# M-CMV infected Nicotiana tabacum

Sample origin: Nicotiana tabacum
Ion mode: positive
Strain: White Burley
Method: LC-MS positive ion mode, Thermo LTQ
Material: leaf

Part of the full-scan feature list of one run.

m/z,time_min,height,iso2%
129.0,3.53,1.9e4,-
366.4,3.53,1.6e4,-
442.3,3.53,1.2e4,-
306.2,3.54,2.1e4,-
394.4,3.54,1.9e4,-
395.3,3.54,1.4e4,-
668.9,3.54,1.1e4,-
666.7,3.55,5.2e4,-
569.7,3.55,4.8e4,-
777.3,3.55,2.5e4,-
778.4,3.55,2.0e4,-
470.3,3.55,1.3e4,-
310.2,3.55,1.2e4,-
252.2,3.55,1.1e4,-
286.7,3.55,3.3e4,-
821.2,3.55,1.9e4,-
468.1,3.55,1.8e4,-
335.3,3.56,3.6e4,-
652.4,3.56,1.7e4,-
292.3,3.57,2.0e4,-
290.2,3.57,1.8e4,-
518.5,3.57,1.7e4,-
344.3,3.57,5.1e4,-
161.0,3.57,3.6e4,-
178.1,3.57,3.0e4,-
345.4,3.57,2.7e4,-
355.3,3.57,2.6e4,-
839.2,3.57,2.6e4,-
518.2,3.57,2.5e4,-
347.3,3.57,2.0e4,-
320.2,3.57,1.9e4,-
346.5,3.57,1.8e4,-
166.1,3.58,5.7e4,-
298.1,3.58,2.3e4,-
313.3,3.58,2.1e4,-
431.4,3.58,1.3e4,-
613.0,3.59,4.6e4,-
449.0,3.59,3.2e4,-
343.2,3.59,2.9e4,-
406.1,3.59,2.4e4,-
458.3,3.59,1.9e4,-
271.2,3.59,1.7e4,-
289.3,3.59,1.7e4,-
810.8,3.59,1.2e4,-
552.7,3.59,1.1e4,-
597.1,3.59,5.4e4,-
580.3,3.59,4.7e4,29
228.0,3.59,3.9e4,-
337.0,3.59,3.3e4,-
616.2,3.59,3.2e4,-
618.5,3.59,3.0e4,-
316.2,3.59,3.0e4,-
241.0,3.59,2.9e4,-
475.5,3.59,2.9e4,-
240.1,3.59,2.9e4,-
317.3,3.59,2.4e4,-
411.4,3.59,2.2e4,-
711.5,3.59,2.2e4,-
467.3,3.59,1.8e4,-
342.3,3.59,1.8e4,-
255.2,3.59,1.6e4,-
277.2,3.59,1.6e4,-
339.7,3.59,1.4e4,-
430.1,3.59,1.4e4,-
447.2,3.60,5.9e4,-
165.2,3.60,4.4e4,-
456.7,3.60,3.4e4,-
412.6,3.60,3.3e4,-
268.3,3.60,3.1e4,-
254.0,3.60,2.9e4,-
417.3,3.60,2.7e4,-
293.3,3.60,2.3e4,-
599.1,3.60,2.3e4,-
474.3,3.60,2.2e4,-
497.2,3.60,2.1e4,-
861.3,3.60,1.8e4,-
221.2,3.60,1.7e4,-
348.3,3.60,1.7e4,-
562.1,3.60,1.7e4,-
399.2,3.60,1.6e4,-
423.2,3.60,1.5e4,-
337.7,3.60,1.4e4,-
514.9,3.60,1.3e4,-
352.2,3.60,1.3e4,-
484.2,3.60,1.2e4,-
320.5,3.60,1.2e4,-
894.2,3.60,1.2e4,-
413.4,3.60,6.2e4,-
375.7,3.60,5.7e4,-
596.1,3.60,5.1e4,-
220.2,3.60,4.3e4,-
449.4,3.60,3.4e4,-
358.4,3.60,3.1e4,-
330.8,3.60,3.0e4,-
517.4,3.60,2.7e4,-
480.4,3.60,2.6e4,-
451.0,3.60,2.5e4,-
398.4,3.60,2.2e4,-
450.1,3.60,1.9e4,-
418.2,3.60,1.6e4,-
